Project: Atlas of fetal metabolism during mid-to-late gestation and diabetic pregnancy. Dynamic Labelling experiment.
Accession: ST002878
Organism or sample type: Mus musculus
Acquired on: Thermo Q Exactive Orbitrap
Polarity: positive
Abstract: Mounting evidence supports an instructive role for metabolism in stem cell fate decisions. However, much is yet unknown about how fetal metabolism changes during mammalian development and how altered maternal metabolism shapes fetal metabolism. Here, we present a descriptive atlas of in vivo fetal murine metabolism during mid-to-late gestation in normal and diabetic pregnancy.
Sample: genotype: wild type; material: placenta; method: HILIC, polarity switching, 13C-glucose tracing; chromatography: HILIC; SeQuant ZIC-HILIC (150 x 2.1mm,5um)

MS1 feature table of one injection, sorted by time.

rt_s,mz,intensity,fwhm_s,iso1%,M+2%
594,732.796,6.9e3,24,-,-
594,180.904,5.5e3,24,-,-
598,206.152,7.8e4,17,20,-
598,744.080,7.2e4,17,31,-
598,851.261,4.0e4,21,37,-
598,846.306,3.2e4,21,35,-
598,204.147,2.4e4,17,-,-
598,829.280,2.2e4,24,29,-
598,320.108,2.0e4,21,-,-
598,394.090,1.9e4,21,-,-
598,299.084,1.8e4,14,-,-
598,372.544,1.6e4,14,-,-
598,158.129,1.1e4,17,-,-
598,488.189,9.8e3,14,-,-
598,641.825,7.9e3,24,-,-
598,545.121,6.0e3,13,-,-
601,327.079,9.6e4,21,13,-
601,208.982,7.3e4,21,-,-
601,86.060,7.0e4,24,-,-
601,140.995,6.6e4,21,-,-
601,142.948,5.4e4,41,-,-
601,404.024,5.2e4,21,-,-
601,305.097,5.1e4,21,-,-
601,164.930,2.6e4,38,-,-
601,733.226,2.6e4,28,29,-
601,190.010,2.5e4,21,-,-
601,230.964,2.4e4,21,-,-
601,343.053,2.2e4,13,-,-
601,103.087,2.0e4,21,-,-
601,733.370,2.0e4,24,-,-
601,211.992,1.9e4,21,-,-
601,112.108,1.7e4,90,-,-
601,143.001,1.5e4,17,-,-
601,426.006,1.5e4,13,-,-
601,641.448,1.2e4,21,-,-
601,264.977,1.2e4,17,-,-
601,733.799,1.2e4,38,-,-
601,339.058,1.1e4,13,-,-
601,286.959,1.1e4,21,-,-
601,124.938,9.3e3,31,-,-
601,300.891,8.1e3,31,-,-
601,112.118,8.0e3,31,-,-
601,144.927,7.2e3,28,-,-
601,166.086,6.8e3,41,-,-
601,183.101,5.9e3,38,-,-
601,150.112,5.0e3,24,-,-
605,263.087,6.1e4,17,12,-
605,290.098,5.0e4,20,-,-
605,174.039,2.5e4,17,-,-
605,733.083,2.3e4,24,-,-
605,538.166,2.1e4,13,-,-
605,732.940,1.6e4,30,74,-
605,733.657,1.4e4,30,-,-
605,733.513,1.3e4,31,-,-
605,855.263,1.3e4,24,75,-
605,641.699,1.2e4,28,-,-
605,161.055,9.3e3,17,-,-
605,225.123,6.8e3,31,-,-
605,276.920,6.7e3,24,-,-
605,358.912,6.3e3,28,-,-
605,212.164,5.7e3,41,-,-
605,242.907,5.3e3,21,-,-
608,313.063,5.0e4,17,-,-
608,116.034,3.2e4,17,-,-
608,994.105,2.8e4,30,-,-
608,128.953,2.6e4,34,-,-
608,993.103,2.3e4,20,-,-
608,220.925,2.3e4,38,-,-
608,641.574,1.6e4,24,-,-
608,291.082,1.6e4,14,-,-
608,235.993,1.4e4,14,-,-
608,405.198,1.0e4,31,-,-
608,302.916,9.4e3,38,-,-
608,158.045,9.1e3,17,-,-
608,318.938,7.9e3,20,-,-
608,251.054,7.4e3,41,-,-
608,380.893,7.2e3,31,-,-
608,291.155,7.1e3,17,-,-
608,246.921,6.9e3,24,-,-
608,127.087,5.9e3,54,-,-
612,993.505,6.9e4,30,14,-
612,993.705,6.6e4,27,-,-
612,993.304,6.0e4,27,24,-
612,993.905,5.7e4,24,-,-
612,621.067,5.3e4,34,25,-
612,827.753,5.2e4,34,-,-
612,134.045,4.3e4,24,-,-
612,329.037,1.3e4,14,-,-
612,829.088,1.3e4,30,-,-
612,655.168,1.0e4,14,-,-
612,344.108,8.6e3,14,-,-
612,396.915,8.2e3,21,-,-
612,121.076,5.6e3,21,-,-
615,710.506,9.2e4,30,-,-
615,621.819,5.4e4,30,-,-
615,828.755,4.8e4,27,-,-
615,340.080,4.8e4,20,-,-
615,164.128,2.2e4,23,-,-
615,78.881,1.5e4,27,-,-
615,78.897,1.5e4,30,-,-
615,78.865,9.8e3,23,-,-
615,235.165,9.1e3,23,-,-
618,142.938,8.9e4,13,-,-
618,238.038,7.1e4,20,-,-
618,164.920,5.5e4,13,-,-
618,262.888,2.7e4,10,-,-
618,746.097,1.9e4,13,-,-
618,667.081,1.6e4,17,-,-
618,198.943,1.2e4,45,-,-
618,612.070,1.1e4,13,-,-
618,703.644,9.0e3,27,-,-
618,179.064,7.6e3,57,-,-
618,689.064,6.7e3,14,-,-
622,88.076,9.4e4,77,-,-
622,590.089,4.2e4,20,-,-
622,723.786,3.9e4,16,-,-
622,621.943,3.2e4,30,-,-
622,355.018,2.8e4,13,-,-
622,860.577,2.2e4,16,158,-
622,712.360,1.9e4,23,-,-
622,465.981,1.2e4,16,-,-
622,226.180,1.1e4,186,-,-
622,163.116,1.1e4,80,-,-
625,375.223,7.7e4,13,-,-
625,506.957,3.9e4,23,-,-
625,723.928,2.8e4,20,-,-
625,154.086,2.8e4,50,-,-
625,860.743,2.8e4,20,96,-
625,724.071,2.8e4,16,-,-
625,333.086,2.6e4,57,-,-
625,844.248,2.3e4,20,141,-
625,724.503,2.1e4,10,-,-
625,712.217,2.0e4,16,-,-
625,724.216,1.9e4,20,-,-
625,112.109,1.9e4,83,-,-
625,184.090,1.7e4,20,-,-
625,168.990,1.5e4,13,-,-
625,548.089,1.3e4,13,-,-
625,192.123,1.3e4,20,-,-
625,117.066,1.1e4,572,-,-
625,153.102,1.1e4,43,-,-
625,190.050,1.1e4,93,-,-
625,294.206,8.8e3,83,-,-
625,156.102,8.7e3,70,-,-
625,433.330,8.5e3,74,-,-
625,314.146,8.3e3,100,-,-
625,173.092,8.1e3,209,-,-
625,220.182,7.7e3,79,-,-
625,143.081,7.4e3,209,-,-
625,103.956,6.5e3,36,-,-
628,213.094,7.4e4,30,-,-
628,277.102,6.3e4,16,-,-
628,298.570,6.3e4,13,-,-
628,275.567,6.3e4,13,-,-
628,651.114,5.4e4,16,27,-
628,109.101,5.2e4,251,-,-
628,155.106,5.0e4,196,-,-
628,365.206,5.0e4,445,22,-
628,502.001,4.9e4,20,-,-
628,537.600,4.7e4,16,55,-
628,259.092,3.6e4,16,-,-
628,194.117,3.5e4,163,-,-
628,242.562,3.5e4,13,-,-
628,313.175,3.3e4,119,-,-
628,193.133,3.1e4,432,-,-
628,142.086,2.9e4,133,-,-
628,355.074,2.9e4,13,-,-
628,844.415,2.9e4,16,77,-
628,487.212,2.2e4,20,-,-
628,84.044,2.0e4,16,-,-
628,712.504,2.0e4,16,-,-
628,153.288,1.8e4,13,-,-
628,724.359,1.7e4,16,-,-
628,853.056,1.6e4,13,-,-
628,369.023,1.5e4,27,-,-
628,623.442,1.5e4,13,-,-
628,691.135,1.3e4,16,-,-
628,217.081,9.2e3,87,-,-
628,371.023,8.8e3,123,-,-
628,218.110,8.1e3,130,-,-
628,122.060,7.8e3,87,-,-
628,136.087,7.1e3,57,-,-
628,210.113,6.9e3,33,-,-
628,206.089,6.5e3,53,-,-
631,383.217,6.5e4,30,21,-
631,279.093,6.1e4,653,19,-
631,613.210,5.9e4,16,-,-
631,177.102,5.1e4,30,-,-
631,212.108,4.9e4,30,-,-
631,218.149,4.8e4,17,-,-
631,755.089,3.8e4,20,40,-
631,269.567,3.5e4,16,-,-
631,70.570,3.1e4,16,-,-
631,353.206,2.9e4,64,-,-
631,338.341,2.9e4,338,38,-
631,824.245,2.9e4,16,-,-
631,669.077,2.5e4,16,-,-
631,220.132,2.1e4,113,-,-
631,234.185,1.6e4,376,-,-
631,160.097,1.4e4,238,-,-
631,228.123,1.1e4,87,-,-
631,268.103,1.0e4,27,-,-
631,282.278,9.8e3,152,-,-
631,226.107,9.5e3,106,-,-
631,396.168,9.5e3,16,-,-
631,212.063,8.7e3,30,-,-
631,153.091,8.5e3,363,-,-
631,154.122,7.2e3,49,-,-
631,155.070,7.0e3,347,-,-
631,117.070,6.6e3,87,-,-
631,131.162,6.2e3,110,-,-
631,228.231,6.2e3,80,-,-
635,245.076,9.3e4,17,-,-
635,278.572,6.3e4,17,-,-
635,249.071,5.6e4,14,-,-
635,657.121,5.3e4,20,29,-
635,205.130,4.6e4,17,-,-
635,157.170,2.6e4,46,-,-
635,126.091,2.0e4,179,-,-
635,404.250,1.9e4,14,-,-
635,410.568,1.8e4,13,-,-
635,290.268,1.3e4,587,-,-
635,528.938,1.2e4,26,-,-
635,119.086,1.0e4,176,-,-
635,147.080,1.0e4,134,-,-
635,397.102,9.8e3,13,-,-
635,183.101,9.6e3,43,-,-
635,180.101,9.3e3,40,-,-
635,198.123,7.6e3,49,-,-
635,420.318,7.3e3,186,-,-
638,315.079,5.6e4,49,-,-
638,175.144,4.5e4,17,-,-
638,190.157,2.1e4,13,-,-
638,144.138,1.5e4,26,-,-
638,388.189,1.4e4,17,-,-
638,84.045,9.1e3,153,-,-
638,259.021,8.5e3,13,-,-
641,338.029,4.5e4,20,-,-
641,466.012,3.9e4,30,-,-
641,388.108,2.3e4,17,32,-
641,775.210,1.9e4,26,-,-
641,120.966,5.9e3,59,-,-
641,110.097,5.0e3,43,-,-
645,214.646,3.9e4,20,23,-
645,151.625,2.7e4,16,-,-
645,295.059,1.3e4,13,-,-
648,483.990,7.8e4,16,12,-
648,230.990,5.6e4,20,16,17
648,400.144,3.4e4,16,-,-
648,369.248,2.7e4,20,-,-
648,505.972,2.6e4,16,-,-
648,664.135,1.9e4,16,-,-
648,258.979,1.9e4,20,-,-
648,562.196,1.8e4,13,-,-
648,219.029,1.6e4,16,-,-
648,402.226,1.4e4,13,-,-
648,261.120,1.3e4,83,-,-
648,642.152,1.0e4,16,-,-
648,988.704,1.0e4,23,-,-
648,221.149,9.7e3,20,-,-
648,933.611,9.6e3,13,-,-
648,144.993,8.8e3,59,-,-
648,129.018,7.0e3,13,-,-
648,920.820,6.9e3,20,-,-
648,154.969,5.6e3,16,-,-
648,197.153,4.9e3,13,-,-
648,157.080,4.6e3,63,-,-
648,529.983,4.4e3,33,-,-
648,140.107,4.3e3,53,-,-
651,207.134,4.2e4,20,-,-
651,185.128,2.5e4,23,-,-
651,252.971,1.9e4,16,-,-
651,210.061,1.8e4,16,-,-
651,112.108,1.5e4,140,-,-
651,147.029,1.3e4,13,-,-
651,634.085,1.3e4,13,-,-
651,212.112,1.2e4,56,-,-
651,193.034,1.1e4,16,-,-
651,175.024,1.0e4,13,-,-
651,527.954,1.0e4,20,-,-
651,155.079,8.7e3,20,-,-
651,146.117,8.6e3,126,-,-
651,920.532,8.0e3,16,-,-
651,266.159,6.7e3,20,-,-
651,340.971,6.7e3,13,-,-
651,316.082,6.4e3,36,-,-
654,628.064,8.6e4,16,21,12
654,357.248,7.9e4,23,16,-
654,179.128,7.4e4,20,18,-
654,650.046,3.2e4,20,23,-
654,612.103,2.8e4,16,-,-
654,609.092,2.5e4,16,31,-
654,70.066,2.1e4,20,-,-
654,152.056,1.8e4,33,-,-
654,344.184,1.4e4,16,-,-
654,404.174,1.3e4,23,-,-
654,631.074,1.2e4,13,-,-
654,202.647,8.5e3,16,-,-
654,307.059,7.6e3,33,-,-
654,656.065,5.5e3,13,-,-
654,134.094,5.0e3,13,-,-
654,151.050,4.9e3,36,-,-
654,80.021,4.1e3,23,-,-
654,174.112,4.0e3,16,-,-
658,163.107,2.5e4,20,-,-
658,266.966,8.8e3,53,-,-
658,127.039,6.0e3,23,-,-
661,362.984,5.9e4,23,14,-
661,341.002,3.6e4,19,-,-
661,329.012,2.8e4,19,-,-
661,384.966,2.4e4,20,-,-
661,326.002,2.2e4,19,-,-
661,369.004,1.4e4,16,-,-
661,440.961,8.6e3,20,-,-
661,406.948,8.4e3,23,-,-
661,133.101,6.1e3,73,-,-
664,365.994,8.1e3,16,-,-
664,246.921,7.8e3,60,-,-
664,136.076,5.1e3,56,-,-
667,98.097,2.8e4,10,-,-
667,122.081,1.3e4,235,-,-
667,213.639,7.3e3,13,-,-
667,135.076,5.3e3,60,-,-
667,288.948,4.3e3,30,-,-
667,130.123,3.9e3,23,-,-
671,328.074,8.9e4,16,-,-
671,306.092,4.2e4,16,-,-
671,263.087,2.6e4,13,-,-
671,72.081,2.0e4,36,-,-
671,344.048,1.5e4,16,-,-
671,539.162,1.0e4,13,-,-
671,324.898,5.4e3,40,-,-
671,174.001,5.2e3,63,-,-
674,183.110,5.4e4,20,-,-
674,84.081,5.3e4,20,-,-
674,116.107,3.3e4,20,-,-
674,205.092,3.2e4,16,-,-
674,143.118,2.5e4,20,-,-
674,162.125,2.4e4,20,-,-
674,188.139,7.0e3,13,-,-
674,243.157,6.3e3,13,-,-
677,371.603,7.5e4,13,33,-
677,742.199,7.3e4,13,31,14
677,306.075,3.9e4,17,-,-
677,764.181,2.6e4,13,-,-
677,328.057,1.7e4,17,-,-
677,322.909,8.3e3,47,-,-
677,177.033,8.0e3,13,-,-
677,215.076,5.0e3,47,-,-
677,358.911,3.9e3,33,-,-
681,114.066,6.2e4,17,-,-
681,396.915,1.5e4,70,-,-
681,203.150,1.3e4,20,-,-
681,391.959,1.1e4,66,-,-
681,556.100,1.1e4,14,-,-
681,185.990,1.1e4,93,-,-
681,186.912,1.1e4,47,-,-
681,113.109,8.5e3,37,-,-
681,617.104,7.9e3,23,-,-
681,300.927,7.7e3,63,-,-
681,124.937,7.0e3,205,-,-
681,351.936,6.3e3,43,-,-
681,140.959,5.7e3,47,-,-
681,149.060,5.0e3,279,-,-
681,215.164,4.8e3,43,-,-
681,395.918,4.1e3,33,-,-
681,317.941,3.9e3,37,-,-
684,142.948,4.9e4,76,-,-
684,255.097,3.7e4,24,19,-
684,138.068,1.2e4,14,-,-
684,137.076,1.1e4,17,-,-
684,137.065,1.1e4,27,-,-
684,278.902,8.5e3,43,-,-
684,242.907,8.5e3,63,-,-
684,212.077,7.1e3,34,-,-
684,139.123,6.3e3,70,-,-
684,402.875,5.8e3,37,-,-
684,380.893,5.1e3,47,-,-
684,344.891,4.2e3,37,-,-
684,157.122,4.1e3,23,-,-
687,239.169,9.5e4,17,4,-
687,234.133,9.5e4,20,16,6
687,215.139,8.1e4,17,16,-
687,256.176,7.3e4,17,-,-
687,198.112,5.1e4,24,15,-
687,545.978,5.1e4,20,15,-
687,131.118,5.0e4,20,-,-
687,164.930,3.9e4,53,-,-
687,212.105,3.4e4,40,-,-
687,567.960,2.5e4,20,-,-
687,355.133,2.3e4,20,-,-
687,133.124,2.2e4,17,-,-
687,252.157,1.9e4,17,-,-
687,273.141,1.7e4,17,-,-
687,236.159,1.6e4,17,-,-
687,216.122,1.5e4,24,-,-
687,382.875,1.2e4,53,-,-
687,244.932,1.2e4,53,-,-
687,589.942,7.5e3,13,-,-
687,354.136,7.4e3,17,-,-
